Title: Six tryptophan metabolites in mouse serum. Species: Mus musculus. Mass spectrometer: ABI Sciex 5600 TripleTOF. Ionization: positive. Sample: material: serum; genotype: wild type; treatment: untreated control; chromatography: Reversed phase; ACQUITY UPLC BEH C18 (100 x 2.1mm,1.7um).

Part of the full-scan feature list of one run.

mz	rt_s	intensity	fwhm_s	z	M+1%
841.5759	1043	2.0e3	12	1	43
810.5241	1043	1.9e3	17	-	-
341.3070	1043	1.8e3	19	-	-
766.5817	1043	1.8e3	19	-	-
645.3084	1043	1.7e3	12	-	-
393.7609	1043	1.7e3	12	-	-
838.5642	1043	1.6e3	24	-	-
250.1788	1043	1.5e3	52	-	-
446.3740	1043	1.2e3	24	-	-
83.9966	1043	1.2e3	264	-	-
752.5252	1043	1.1e3	45	-	-
126.9619	1043	1.0e3	183	-	-
353.1577	1043	1.0e3	36	-	-
814.5579	1043	9.7e2	38	-	-
480.2816	1043	9.0e2	21	-	-
98.9610	1043	8.1e2	178	-	-
568.3396	1043	8.1e2	26	-	-
285.1326	1043	8.1e2	162	-	-
441.2121	1043	7.9e2	48	-	-
383.3310	1043	6.7e2	26	-	-
223.9896	1043	4.1e2	19	-	-
778.0698	1045	1.4e3	19	-	-
887.5211	1045	1.2e3	36	-	-
776.5269	1045	9.5e2	29	-	-
904.5526	1045	7.8e2	38	-	-
714.5494	1045	7.3e2	38	-	-
842.5293	1045	6.9e2	12	-	-
335.1270	1045	6.0e2	59	-	-
345.2846	1045	5.6e2	29	-	-
115.9639	1045	5.1e2	24	-	-
241.1056	1045	3.7e2	64	-	-
313.1497	1048	1.8e3	14	-	-
850.5856	1048	1.1e3	45	-	-
749.5545	1048	6.0e2	33	-	-
251.1894	1048	5.9e2	17	-	-
171.1379	1048	5.6e2	10	-	-
441.2999	1048	5.1e2	17	-	-
840.5689	1050	1.3e3	43	-	-
522.3570	1050	1.2e3	55	-	-
564.4035	1050	1.2e3	10	-	-
800.0342	1050	1.1e3	29	2	104
627.2951	1050	9.9e2	33	-	-
845.5517	1050	8.9e2	33	-	-
487.3641	1050	7.2e2	26	-	-
744.4799	1050	6.7e2	19	-	-
882.5027	1050	6.4e2	14	-	-
775.5725	1050	6.1e2	14	-	-
819.5892	1053	1.7e3	36	-	-
818.5223	1053	1.3e3	14	1	77
817.5751	1053	9.2e2	10	-	-
872.4539	1053	8.1e2	29	-	-
594.3812	1053	5.7e2	21	-	-
470.3357	1053	4.5e2	31	-	-
417.7437	1055	9.9e2	55	-	-
792.0508	1055	8.6e2	12	-	-
810.0193	1055	6.7e2	10	-	-
410.2578	1057	2.1e3	78	-	-
409.2401	1057	7.4e2	12	-	-
583.3313	1057	6.2e2	14	-	-
704.5789	1057	5.8e2	24	-	-
402.7704	1060	8.1e2	43	-	-
748.5334	1060	6.9e2	14	-	-
215.1261	1060	6.5e2	124	-	-
542.3268	1060	6.4e2	24	-	-
418.7425	1062	2.0e3	45	-	-
907.5777	1062	7.8e2	19	-	-
809.0206	1064	8.6e2	38	-	-
678.4737	1064	8.3e2	38	-	-
143.9588	1064	7.4e2	43	-	-
890.5754	1064	6.3e2	19	-	-
241.1059	1064	4.9e2	14	-	-
401.3437	1067	1.9e3	19	-	-
619.2890	1067	1.5e3	38	-	-
402.2698	1067	1.5e3	26	-	-
397.1857	1067	1.1e3	105	-	-
861.5017	1067	1.0e3	64	-	-
764.5609	1067	1.0e3	43	-	-
373.2214	1067	9.0e2	33	-	-
580.2996	1067	8.3e2	33	-	-
330.1317	1067	7.9e2	29	-	-
319.1625	1067	7.6e2	38	-	-
734.5762	1067	7.5e2	17	-	-
811.5325	1067	6.6e2	43	-	-
85.9406	1067	5.6e2	45	-	-
429.3249	1067	5.2e2	10	-	-
804.0395	1069	1.8e3	24	-	-
622.3096	1069	1.6e3	36	-	-
903.4684	1069	1.5e3	31	-	-
741.5637	1069	1.5e3	19	-	-
644.2916	1069	1.4e3	33	-	-
605.2985	1069	1.1e3	33	-	-
623.3142	1069	1.1e3	14	-	-
820.5334	1069	1.1e3	17	-	-
739.5140	1069	9.6e2	14	1	74
322.3198	1069	9.3e2	14	-	-
432.2839	1069	9.2e2	21	-	-
792.0404	1069	9.1e2	19	-	-
800.5381	1069	8.4e2	64	-	-
331.2110	1069	8.0e2	43	-	-
789.5361	1069	8.0e2	21	-	-
453.3100	1069	7.5e2	24	-	-
422.2982	1069	5.9e2	29	-	-
395.3595	1069	4.6e2	24	-	-
69.9931	1069	3.5e2	67	-	-
282.2799	1072	2.1e3	10	-	-
597.3070	1072	1.6e3	33	-	-
788.5445	1072	1.6e3	50	-	-
874.5831	1072	1.3e3	24	-	-
387.2376	1072	1.2e3	17	-	-
766.5734	1072	1.1e3	26	-	-
864.5082	1072	8.2e2	29	-	-
762.5238	1072	7.6e2	14	-	-
821.5175	1072	7.6e2	33	-	-
497.3452	1072	7.2e2	57	-	-
108.0806	1072	7.0e2	190	-	-
84.9945	1072	6.8e2	107	-	-
361.2971	1072	6.6e2	29	-	-
690.4782	1072	6.3e2	26	-	-
336.3271	1072	5.7e2	17	-	-
274.2751	1072	5.5e2	74	-	-
321.3168	1074	1.8e3	21	-	-
800.5801	1074	1.4e3	45	1	77
368.3403	1074	1.4e3	33	-	-
850.5883	1074	1.2e3	21	1	82
803.6056	1074	1.1e3	17	-	-
665.2672	1074	9.3e2	31	-	-
921.4786	1074	8.0e2	24	-	-
892.5306	1074	7.7e2	59	-	-
796.5166	1074	6.2e2	24	-	-
794.5382	1076	1.9e3	26	-	-
359.1539	1076	1.8e3	38	-	-
902.4673	1076	1.7e3	55	-	-
419.2440	1076	1.5e3	52	-	-
721.5886	1076	1.4e3	38	1	62
799.5685	1076	1.3e3	31	-	-
361.3261	1076	1.1e3	24	-	-
809.5176	1076	1.0e3	33	-	-
421.7551	1076	9.2e2	38	-	-
418.2465	1076	9.2e2	43	-	-
907.5731	1076	7.1e2	19	-	-
411.2666	1076	6.7e2	38	-	-
823.5632	1079	1.9e3	43	-	-
854.5573	1079	1.4e3	29	-	-
419.7420	1079	1.3e3	38	-	-
436.2555	1079	9.8e2	26	-	-
301.1631	1079	9.7e2	119	-	-
228.1965	1079	8.7e2	214	-	-
884.4883	1079	8.4e2	33	-	-
350.2963	1079	7.4e2	33	-	-
398.2587	1079	5.5e2	21	-	-
392.2296	1079	5.1e2	36	-	-
353.3005	1081	1.5e3	43	-	-
431.2613	1081	7.8e2	74	-	-
755.5519	1081	7.5e2	19	-	-
414.7673	1081	7.3e2	45	-	-
572.5278	1081	6.8e2	29	-	-
399.2540	1081	6.2e2	128	-	-
892.5928	1081	5.8e2	19	-	-
748.5389	1081	4.9e2	24	-	-
897.5769	1081	4.7e2	26	-	-
128.9609	1081	4.2e2	17	-	-
860.4989	1083	1.4e3	38	-	-
880.5837	1083	9.7e2	14	-	-
431.7476	1083	8.0e2	12	-	-
767.5804	1083	7.3e2	67	-	-
184.9869	1083	4.9e2	45	-	-
243.1211	1083	4.3e2	40	-	-
479.3354	1086	1.3e3	55	-	-
422.2564	1086	7.5e2	59	-	-
257.1367	1086	5.5e2	116	-	-
821.5487	1086	4.6e2	12	-	-
467.3199	1086	4.3e2	12	-	-
476.3125	1088	1.3e3	38	-	-
414.7627	1091	5.9e2	21	-	-
868.5357	1093	1.6e3	43	-	-
734.5827	1093	5.8e2	14	-	-
740.5631	1095	1.9e3	40	1	70
542.3258	1095	7.2e2	12	-	-
475.2971	1095	6.6e2	19	-	-
448.2952	1095	6.4e2	14	-	-
458.2250	1098	2.0e3	10	1	39
185.1545	1098	2.0e3	10	-	-
776.5251	1098	2.0e3	21	-	-
197.1550	1098	1.8e3	10	-	-
341.1630	1098	1.8e3	10	-	-
207.1752	1098	1.8e3	10	-	-
193.1596	1098	1.8e3	12	-	-
334.1665	1098	1.7e3	14	-	-
297.2431	1098	1.6e3	12	-	-
391.2865	1098	1.5e3	36	1	40
295.2274	1098	1.5e3	10	-	-
183.1385	1098	1.4e3	10	-	-
179.1440	1098	1.4e3	10	-	-
762.5408	1098	1.3e3	14	-	-
352.1726	1098	1.3e3	14	-	-
319.2256	1098	1.2e3	12	-	-
847.5570	1098	1.2e3	29	-	-
447.2912	1098	1.2e3	26	-	-
760.5282	1098	1.1e3	21	-	-
739.5782	1098	1.0e3	24	-	-
878.5527	1098	1.0e3	21	-	-
518.3251	1098	9.8e2	19	-	-
165.1277	1098	9.2e2	10	-	-
546.3598	1098	7.7e2	24	-	-
125.1329	1098	7.5e2	10	-	-
770.5338	1098	7.4e2	14	-	-
484.3518	1098	7.3e2	38	-	-
342.1676	1098	7.1e2	17	-	-
700.4553	1098	6.8e2	40	-	-
776.5766	1098	6.8e2	31	1	64
368.2653	1098	6.6e2	14	-	-
521.3488	1098	6.6e2	17	-	-
426.3132	1098	6.4e2	26	-	-
526.2928	1098	6.3e2	33	-	-
664.4469	1098	5.6e2	24	-	-
841.5520	1098	5.5e2	21	-	-
396.2613	1098	4.4e2	31	-	-
718.5880	1100	1.9e3	19	-	-
344.2469	1100	1.9e3	10	-	-
322.2764	1100	1.7e3	10	-	-
500.4840	1100	1.7e3	21	-	-
876.5452	1100	1.7e3	14	-	-
717.5910	1100	1.7e3	40	1	52
405.3735	1100	1.6e3	10	-	-
906.5781	1100	1.6e3	17	1	79
897.5570	1100	1.6e3	14	-	-
874.5391	1100	1.6e3	14	-	-
856.5719	1100	1.6e3	12	-	-
583.3252	1100	1.5e3	33	-	-
413.2692	1100	1.4e3	21	-	-
425.3089	1100	1.4e3	26	-	-
417.2430	1100	1.3e3	31	-	-
836.5439	1100	1.1e3	26	-	-
752.5299	1100	1.1e3	24	-	-
789.5487	1100	1.1e3	31	-	-
823.4715	1100	1.1e3	19	-	-
501.4834	1100	1.0e3	14	-	-
353.1595	1100	1.0e3	33	-	-
414.2706	1100	9.8e2	24	-	-
389.2536	1100	9.5e2	112	-	-
454.2991	1100	9.0e2	17	-	-
834.5402	1100	8.9e2	14	-	-
785.5802	1100	8.6e2	24	-	-
343.1743	1100	8.2e2	21	-	-
236.1665	1100	7.1e2	29	-	-
525.3735	1100	6.6e2	36	-	-
309.2287	1100	6.3e2	78	-	-
350.2927	1100	6.2e2	19	2	63
395.2707	1100	5.8e2	14	-	-
392.2327	1100	5.7e2	24	-	-
934.5371	1100	5.3e2	50	-	-
898.5827	1100	4.6e2	14	-	-
387.1846	1102	2.1e3	12	-	-
849.5728	1102	1.1e3	40	-	-
793.5706	1102	1.1e3	33	-	-
389.1803	1102	1.0e3	12	-	-
649.4705	1102	9.9e2	12	-	-
806.6264	1102	9.7e2	12	-	-
902.5422	1102	8.3e2	19	-	-
454.3058	1102	5.2e2	38	-	-
378.2442	1105	1.0e3	31	-	-
362.2701	1105	9.4e2	29	-	-
892.6009	1105	8.8e2	17	-	-
184.0740	1105	7.7e2	40	-	-
379.2832	1105	7.6e2	12	-	-
421.2394	1105	4.4e2	21	-	-
370.2584	1107	1.6e3	29	2	64
380.2445	1107	1.5e3	31	2	39
540.4490	1107	1.1e3	24	-	-
691.4757	1107	5.0e2	36	-	-
824.4739	1107	3.8e2	10	-	-
496.4224	1110	2.1e3	24	1	32
628.4352	1110	1.9e3	19	1	42
501.3787	1110	1.2e3	26	-	-
381.2056	1110	7.0e2	10	-	-
419.7460	1110	4.3e2	21	-	-
452.3966	1112	2.0e3	29	-	-
323.2601	1112	1.4e3	10	-	-
413.3253	1112	1.0e3	29	-	-
408.3701	1112	9.6e2	26	-	-
435.3690	1112	3.3e2	26	-	-
283.1769	1112	3.2e2	19	-	-
479.3343	1114	4.2e2	26	-	-
145.9547	1114	2.5e2	26	-	-
78.9989	1114	2.0e2	26	-	-
690.4731	1117	6.6e2	14	-	-
430.7468	1117	5.4e2	21	-	-
879.5472	1117	4.5e2	43	-	-
84.9944	1117	4.2e2	48	-	-
796.5108	1117	4.1e2	14	-	-
361.1700	1117	4.1e2	21	-	-
391.3441	1117	4.0e2	24	-	-
363.1673	1117	3.5e2	10	-	-
442.3391	1117	3.4e2	26	-	-
313.9062	1117	3.3e2	57	-	-
122.0963	1119	1.8e3	261	-	-
678.4717	1119	1.0e3	14	-	-
431.7504	1119	7.5e2	29	-	-
533.3630	1119	7.5e2	36	-	-
297.2797	1119	6.3e2	29	-	-
817.5482	1119	5.7e2	12	-	-
441.2125	1119	5.2e2	43	-	-
387.2380	1119	4.9e2	24	-	-
483.3560	1119	4.8e2	29	-	-
384.3397	1119	4.8e2	19	-	-
432.7503	1119	4.2e2	26	-	-
304.1763	1119	4.1e2	29	-	-
351.2382	1119	4.0e2	29	-	-
401.3435	1119	3.9e2	19	-	-
382.3561	1119	3.2e2	52	-	-
386.3481	1119	3.0e2	17	-	-
211.1326	1119	2.9e2	29	-	-
140.0688	1119	2.7e2	21	-	-
510.3571	1121	1.2e3	10	1	32
739.5656	1121	6.6e2	29	-	-
383.3342	1121	6.3e2	29	-	-
597.4902	1121	5.0e2	31	-	-
309.2252	1121	4.2e2	29	-	-
862.5091	1121	3.0e2	19	-	-
141.9587	1121	2.9e2	29	-	-
90.5068	1121	2.9e2	31	-	-
125.9635	1121	2.2e2	24	-	-
295.6794	1124	1.3e3	10	-	-
502.3318	1124	1.1e3	36	1	42
304.6663	1124	9.7e2	12	-	-
788.5487	1124	9.2e2	31	-	-
415.2737	1124	4.8e2	26	-	-
458.3522	1124	4.6e2	19	-	-
453.3065	1124	4.4e2	33	-	-
335.2967	1124	4.2e2	17	-	-
255.1221	1124	2.7e2	29	-	-
122.9638	1124	2.4e2	24	-	-
532.3576	1126	1.3e3	40	-	-
434.7640	1126	6.9e2	69	-	-
793.5606	1126	6.5e2	14	-	-
841.5764	1126	5.9e2	29	-	-
453.3999	1126	5.5e2	24	-	-
432.2800	1126	4.8e2	26	-	-
601.3383	1126	4.8e2	24	-	-
443.7526	1126	4.6e2	24	-	-
284.2960	1126	3.3e2	29	-	-
681.4981	1126	3.2e2	12	-	-
387.1950	1126	3.2e2	17	-	-
746.5117	1126	3.0e2	14	-	-
243.8869	1126	2.9e2	10	-	-
118.0862	1126	2.5e2	26	-	-
469.3671	1129	2.2e3	55	-	-
504.3262	1129	1.9e3	36	1	52
381.3533	1129	8.5e2	97	-	-
896.5565	1129	7.0e2	29	-	-
436.2605	1129	4.8e2	14	-	-
864.5697	1129	2.6e2	19	-	-
422.7632	1131	9.6e2	86	2	73
431.3801	1131	6.2e2	31	-	-
760.5715	1131	5.4e2	29	-	-
722.5157	1131	4.7e2	21	-	-
777.5280	1131	4.4e2	14	-	-
441.2983	1131	4.4e2	33	-	-
563.4408	1131	4.3e2	24	-	-
810.5725	1136	7.0e2	19	-	-
241.1058	1136	3.7e2	29	-	-
422.2568	1136	3.6e2	24	-	-
470.3700	1138	6.6e2	48	-	-
820.5882	1138	4.9e2	14	-	-
677.4768	1138	4.2e2	17	-	-
608.4662	1140	1.4e3	26	-	-
755.5448	1140	1.4e3	62	-	-
743.5741	1140	8.5e2	14	-	-
788.5374	1140	7.4e2	26	-	-
541.1796	1140	6.9e2	14	-	-
898.5795	1140	6.0e2	38	-	-
427.2752	1140	5.7e2	14	-	-
520.5102	1140	5.3e2	17	-	-
521.3451	1140	4.1e2	36	-	-
518.3272	1140	3.9e2	21	-	-
313.1425	1140	3.3e2	19	-	-
374.3291	1143	2.1e3	10	1	26
730.5416	1143	1.9e3	31	1	49
386.2620	1143	1.7e3	10	-	-
395.2768	1143	1.6e3	19	-	-
797.5488	1143	1.6e3	10	-	-
413.2218	1143	1.5e3	17	-	-
425.2764	1143	1.4e3	12	-	-
794.5664	1143	1.3e3	21	-	-
531.2635	1143	1.2e3	14	1	42
563.4041	1143	1.2e3	17	-	-
213.1104	1143	1.2e3	214	-	-
411.2719	1143	1.2e3	12	-	-
493.2510	1143	1.1e3	17	-	-
447.2708	1143	1.1e3	14	-	-
393.2635	1143	1.0e3	10	-	-
762.5117	1143	9.6e2	50	1	76
628.5010	1143	9.2e2	10	-	-
741.5917	1143	8.9e2	12	-	-
431.2286	1143	8.4e2	10	-	-
605.3109	1143	7.9e2	24	-	-
190.1389	1143	7.8e2	12	-	-
446.3725	1143	7.7e2	40	-	-
355.2836	1143	7.1e2	21	-	-
411.2204	1143	6.9e2	17	-	-
